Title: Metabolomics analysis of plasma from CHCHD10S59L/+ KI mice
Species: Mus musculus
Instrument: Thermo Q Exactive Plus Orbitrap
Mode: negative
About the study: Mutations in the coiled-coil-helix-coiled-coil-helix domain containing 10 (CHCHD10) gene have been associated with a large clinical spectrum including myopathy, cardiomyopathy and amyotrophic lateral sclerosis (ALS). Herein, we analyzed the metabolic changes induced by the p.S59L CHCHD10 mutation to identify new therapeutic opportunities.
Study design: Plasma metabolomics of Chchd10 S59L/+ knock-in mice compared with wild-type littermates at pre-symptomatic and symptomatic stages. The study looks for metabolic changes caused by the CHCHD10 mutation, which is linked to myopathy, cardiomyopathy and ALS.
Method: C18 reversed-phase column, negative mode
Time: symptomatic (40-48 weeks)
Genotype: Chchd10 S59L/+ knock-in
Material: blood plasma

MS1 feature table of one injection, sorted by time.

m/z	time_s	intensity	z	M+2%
225.149	701	3.1e5	-	-
421.223	701	2.0e5	1	-
267.114	701	1.9e5	1	-
333.136	701	1.8e5	-	-
117.918	701	7.8e5	-	-
343.249	702	5.9e5	1	-
477.250	702	2.6e5	1	-
254.176	702	2.4e5	1	-
223.170	702	1.8e5	-	-
241.145	703	4.2e5	1	-
273.208	703	6.8e5	1	-
411.238	703	2.0e5	-	-
316.250	703	1.0e6	1	-
351.218	703	4.3e5	1	-
282.208	703	1.9e5	-	-
519.334	703	1.9e5	1	-
423.057	703	1.8e5	-	-
257.049	704	8.4e5	1	-
286.052	704	3.8e5	-	-
193.086	704	2.6e5	-	-
355.069	704	2.0e5	-	-
313.203	704	1.9e5	1	-
117.918	704	8.1e5	-	-
499.172	705	8.9e5	1	-
132.922	705	7.3e5	-	-
118.926	705	2.9e5	-	-
342.229	705	2.7e5	1	-
517.131	705	2.7e5	1	-
421.156	705	7.3e5	1	36
554.311	705	3.9e5	-	-
415.274	705	1.9e5	1	35
511.249	705	5.0e5	1	12
351.179	706	4.8e5	1	-
315.218	706	2.2e5	-	-
256.192	706	3.8e5	-	-
354.229	706	4.8e5	1	-
308.224	706	1.9e5	-	-
365.195	707	5.4e5	1	-
339.218	707	4.4e5	1	-
429.250	707	3.2e5	1	-
381.192	707	2.4e5	-	-
249.150	707	2.2e5	-	-
431.266	707	2.1e5	-	-
415.133	707	2.0e5	-	-
347.146	707	4.9e5	1	-
269.176	707	3.5e5	1	-
388.291	708	9.7e5	1	-
455.275	708	4.9e5	1	11
523.262	709	2.6e5	-	-
556.327	710	3.9e5	-	-
501.323	710	2.8e5	1	-
117.918	711	8.0e5	-	-
118.926	712	2.8e5	-	-
437.291	712	4.0e5	1	-
333.208	712	3.8e5	1	-
371.208	712	3.1e5	1	-
281.176	712	1.9e5	-	-
348.232	712	1.7e5	1	34
340.250	713	2.3e5	-	-
241.181	713	8.3e5	-	-
377.195	713	3.8e5	1	-
355.211	713	5.7e5	1	-
349.203	713	2.4e5	-	-
423.199	713	2.4e5	1	-
714.286	714	2.2e5	1	-
197.118	714	1.9e5	-	-
311.185	715	6.3e5	1	-
433.183	715	5.8e5	1	-
379.172	715	2.6e5	-	-
501.170	715	2.1e5	-	-
427.166	715	1.8e5	1	-
555.332	715	3.5e5	-	-
487.344	715	8.3e5	1	-
533.349	715	4.1e5	1	-
648.314	716	8.1e5	1	9
342.229	716	3.4e5	-	-
379.224	716	2.4e5	-	-
118.926	716	2.7e5	-	-
716.302	716	2.7e5	1	-
335.223	717	3.5e5	1	-
132.922	717	7.6e5	-	-
646.299	717	6.1e5	1	-
283.153	717	3.3e5	1	-
301.239	718	3.4e5	1	-
353.234	718	2.8e5	-	-
218.986	718	1.8e5	-	-
348.232	718	2.4e5	-	-
277.181	718	2.3e5	-	-
253.145	719	2.2e5	-	-
270.208	719	3.7e5	-	-
327.218	720	6.3e5	1	-
201.149	720	5.2e5	-	-
118.926	720	2.8e5	-	-
417.229	720	2.1e5	1	-
447.199	720	5.9e5	1	-
307.153	720	4.5e5	1	-
391.138	720	3.2e5	1	-
279.160	720	2.6e5	1	-
515.186	721	2.2e5	1	-
355.211	721	7.6e5	1	-
445.183	721	5.0e5	1	-
423.199	721	2.5e5	1	-
513.170	721	1.8e5	1	-
250.112	721	3.6e5	-	-
209.118	721	2.3e5	-	-
439.166	721	2.0e5	-	-
117.918	721	8.0e5	-	-
359.245	721	2.5e5	-	-
359.208	721	1.9e5	-	-
241.181	722	4.3e5	-	-
115.932	722	1.8e5	-	-
227.165	722	3.1e5	1	-
437.291	723	4.5e5	1	-
285.208	723	3.4e5	1	-
304.192	723	3.3e5	1	-
391.286	723	2.9e5	1	-
471.312	723	2.7e5	1	-
283.192	724	1.0e6	1	-
132.922	724	7.5e5	-	-
313.239	724	8.0e5	1	-
298.157	724	2.7e5	-	-
373.203	724	2.0e5	1	-
117.918	724	8.0e5	-	-
305.174	724	2.3e5	-	-
211.134	724	2.1e5	-	-
253.181	724	2.1e5	-	-
293.174	725	1.0e6	-	-
347.184	725	3.9e5	1	-
365.141	725	1.8e5	-	-
361.161	725	3.5e5	1	-
295.192	725	2.2e5	-	-
384.276	725	2.2e5	1	-
294.177	725	1.7e5	-	-
367.192	726	6.3e5	1	-
340.250	726	7.2e5	1	-
628.327	726	4.6e5	1	9
114.933	727	5.1e5	-	-
604.327	727	4.8e5	1	-
441.316	727	2.8e5	-	-
483.363	727	2.4e5	-	-
345.132	728	2.9e5	1	-
117.918	728	8.2e5	-	-
381.240	728	4.2e5	-	-
333.208	728	2.6e5	1	-
405.229	728	3.9e5	1	-
441.250	728	3.7e5	1	-
341.234	728	2.0e5	1	-
543.256	729	1.1e6	1	8
611.244	729	4.8e5	1	-
229.144	729	3.5e5	-	-
537.239	729	2.4e5	1	-
443.257	729	2.1e5	1	-
679.231	729	1.9e5	1	-
118.926	729	3.1e5	-	-
605.226	729	2.3e5	1	-
221.154	730	3.3e5	-	-
310.239	730	2.9e5	-	-
298.239	730	1.8e5	-	-
383.242	730	5.0e5	1	-
451.230	730	2.0e5	-	-
267.197	731	9.2e5	1	-
582.343	731	7.6e5	1	8
379.211	731	2.8e5	1	-
357.229	731	9.3e5	1	-
117.918	731	8.3e5	-	-
325.239	731	2.2e5	1	-
255.197	731	9.1e5	1	-
201.113	731	2.1e5	-	-
301.239	732	5.0e5	1	-
415.271	732	4.4e5	-	-
117.918	732	8.5e5	-	-
377.195	732	2.4e5	1	-
325.200	733	2.0e5	-	-
257.212	733	1.1e6	1	-
447.162	733	3.9e5	1	-
457.333	734	1.0e6	1	6
525.321	734	2.6e5	1	-
575.186	734	2.5e5	1	-
553.204	734	1.9e5	1	-
485.216	734	1.1e6	1	6
507.198	734	2.7e5	1	-
241.181	735	6.4e5	1	-
554.311	735	2.3e5	-	-
606.342	735	1.9e5	1	-
332.237	735	1.9e5	-	-
171.102	736	5.4e5	-	-
485.328	736	1.8e5	1	-
256.192	737	3.2e5	1	-
117.918	737	9.2e5	-	-
192.928	737	5.2e5	-	-
118.926	737	2.8e5	-	-
293.213	737	4.3e5	1	-
229.181	737	3.9e5	-	-
291.197	737	2.6e5	-	-
335.223	738	1.2e6	1	-
403.211	738	3.0e5	-	-
359.223	738	2.1e5	1	-
146.960	738	5.8e5	-	-
385.224	738	4.1e5	1	-
249.032	738	2.1e5	1	-
132.922	739	8.1e5	-	-
117.918	739	9.7e5	-	-
393.227	739	2.2e5	1	-
371.244	739	9.6e5	1	-
357.229	739	7.1e5	1	-
379.211	739	2.2e5	1	-
439.211	740	2.3e5	1	-
304.914	740	4.8e5	-	-
295.228	740	3.2e5	1	-
301.239	741	4.5e5	1	-
118.926	741	2.6e5	-	-
512.269	741	5.1e5	1	-
309.207	741	3.7e5	-	-
340.250	742	4.6e5	-	-
297.207	742	2.1e5	1	-
118.926	742	2.7e5	-	-
451.230	742	1.8e5	-	-
457.333	742	8.3e5	1	-
393.250	742	5.3e5	1	-
383.242	742	4.6e5	1	-
525.320	742	4.4e5	1	-
255.197	742	3.0e5	-	-
215.165	742	2.2e5	-	-
593.308	742	2.1e5	1	-
503.339	743	3.6e5	1	-
344.281	743	5.7e5	1	-
269.155	744	2.4e5	1	-
313.182	744	5.3e5	1	-
375.177	744	4.5e5	-	-
381.169	744	2.4e5	1	-
443.164	744	2.0e5	-	-
377.271	744	5.8e5	1	-
337.200	744	2.3e5	-	-
90.932	744	3.6e5	-	-
194.924	744	2.3e5	-	-
330.221	745	2.5e5	1	37
311.180	745	2.2e5	-	-
146.960	745	5.9e5	-	-
249.964	745	2.3e5	-	-
310.239	745	7.0e5	1	-
485.216	745	2.4e5	1	-
543.261	745	2.3e5	1	-
257.212	746	2.7e5	1	-
323.223	746	2.5e5	-	-
513.137	746	2.4e5	-	-
267.197	746	4.3e5	-	-
555.216	746	2.7e5	1	-
291.161	747	4.9e5	-	-
385.200	747	4.9e5	1	-
378.166	747	3.0e5	-	-
117.918	748	9.1e5	-	-
117.918	749	9.9e5	-	-
399.218	749	2.6e5	1	-
483.306	749	2.4e5	1	-
369.229	749	2.0e5	-	-
455.317	750	4.6e5	1	-
339.216	750	4.6e5	1	-
393.227	750	1.0e6	1	-
312.255	750	2.9e5	1	-
461.214	750	2.6e5	-	-
554.311	750	2.5e5	-	-
407.204	750	2.2e5	-	-
243.947	750	2.1e5	-	-
340.250	751	1.8e5	1	-
114.933	751	6.2e5	-	-
445.150	752	4.9e5	-	-
260.917	752	2.4e5	-	-
516.292	752	2.4e5	-	-
117.924	752	3.3e5	-	-
718.248	753	1.8e5	-	-
582.273	753	9.5e5	1	7
281.213	753	2.1e5	1	-
255.197	753	2.0e5	-	-
650.261	753	3.1e5	1	-
243.160	753	2.0e5	-	-
516.280	754	1.7e5	-	-
431.203	754	5.6e5	1	-
443.302	754	2.3e5	1	-
499.191	754	1.9e5	-	-
267.197	755	3.8e5	1	-
429.188	755	2.6e5	-	-
306.919	755	2.4e5	-	-
337.239	755	2.2e5	-	-
160.976	755	1.2e6	-	-
582.342	755	5.1e5	-	-
118.926	755	3.2e5	-	-
297.208	755	3.2e5	-	-
407.242	755	2.3e5	1	-
385.260	755	8.1e5	1	-
117.918	757	9.8e5	-	-
178.948	757	2.9e5	-	-
261.044	757	1.9e5	-	-
361.200	757	6.0e5	-	-
431.244	757	6.0e5	1	-
355.250	757	2.2e5	-	-
512.299	757	1.8e5	1	-
175.959	758	4.6e5	-	-
146.960	758	5.8e5	-	-
513.273	759	2.8e5	-	-
540.332	759	2.3e5	-	-
335.060	759	3.7e5	-	-
117.918	759	9.9e5	-	-
279.128	759	3.1e5	-	-
304.084	760	3.6e5	-	-
317.213	760	2.5e5	1	-
580.257	760	1.8e5	-	-
512.269	760	1.0e6	-	-
498.290	760	2.3e5	-	-
545.277	761	3.4e5	1	-
333.205	761	6.8e5	1	-
401.193	761	2.0e5	-	-
255.197	761	2.0e5	-	-
339.216	761	2.1e5	1	83
483.381	761	1.9e5	-	-
514.894	762	7.2e5	-	-
146.960	762	5.6e5	-	-
469.365	762	3.7e5	1	-
315.254	762	3.4e5	-	-
508.877	762	2.7e5	-	-
373.177	762	2.1e5	-	-
330.900	762	1.8e5	-	-
464.879	762	1.7e5	-	-
446.906	763	1.0e6	-	-
114.933	763	6.4e5	-	-
520.911	763	5.5e5	-	-
440.890	763	3.6e5	-	-
372.902	763	3.0e5	-	-
238.932	763	2.6e5	-	-
576.865	763	2.3e5	-	-
398.887	763	1.8e5	-	-
437.291	763	3.2e5	-	-
117.918	763	1.1e6	-	-
396.891	763	3.7e5	-	-
328.904	764	3.7e5	-	-
321.205	765	4.1e5	1	-
455.317	765	2.6e5	-	-
269.213	765	9.6e5	1	-
411.216	766	7.8e5	1	-
114.933	766	6.2e5	-	-
315.057	766	6.1e5	1	64
585.162	766	2.6e5	-	-
301.218	766	2.0e5	-	-
449.187	766	3.7e5	1	-
377.187	766	2.2e5	1	-
479.204	766	2.7e5	-	-
661.446	766	2.0e5	1	-
523.191	767	8.0e5	1	-
255.197	767	3.8e5	1	-
517.174	767	3.8e5	1	-
591.179	767	3.5e5	1	-
659.166	767	1.8e5	-	-
586.316	767	1.8e5	1	-
339.216	767	1.9e5	-	-
271.228	767	1.1e6	1	-
305.189	768	3.6e5	1	33
373.177	768	2.4e5	1	27
229.181	768	2.1e5	-	-
311.202	768	2.2e5	1	-
437.291	768	1.1e6	1	8
459.274	768	9.1e5	1	-
445.260	768	4.9e5	1	-
527.261	768	3.4e5	1	-
595.249	768	1.8e5	1	-
513.303	769	4.4e5	1	-
619.290	769	3.4e5	-	-
114.989	769	2.1e5	-	-
117.918	769	1.0e6	-	-
281.143	769	4.1e5	-	-
481.365	769	1.7e5	1	-
580.288	770	3.0e5	-	-
385.260	770	7.1e5	1	-
452.924	770	9.0e5	-	-
483.381	771	1.8e5	-	-
117.918	771	1.1e6	-	-
501.323	772	2.4e5	1	-
298.247	772	4.8e5	-	-
431.244	772	3.0e5	1	-
523.305	772	3.0e5	1	-
477.250	772	1.9e5	1	-
539.319	772	2.9e5	-	-
365.231	772	4.4e5	1	-
283.228	773	3.2e5	-	-
561.271	773	4.0e5	1	-
380.109	773	3.4e5	1	-
433.219	773	2.1e5	-	-
265.132	773	2.4e5	-	-
397.112	773	2.3e5	-	-
314.234	773	1.9e5	1	-
185.118	774	3.9e5	1	-
431.203	774	1.9e5	-	-
363.216	774	5.2e5	-	-
285.244	774	5.9e5	1	-
117.918	775	1.2e6	-	-
299.096	775	4.4e5	-	-
118.926	775	3.7e5	-	-
320.232	775	3.0e5	-	-
294.954	775	2.4e5	-	-
342.873	775	2.0e5	-	-
209.094	775	1.7e5	-	-
475.307	775	3.4e5	1	-
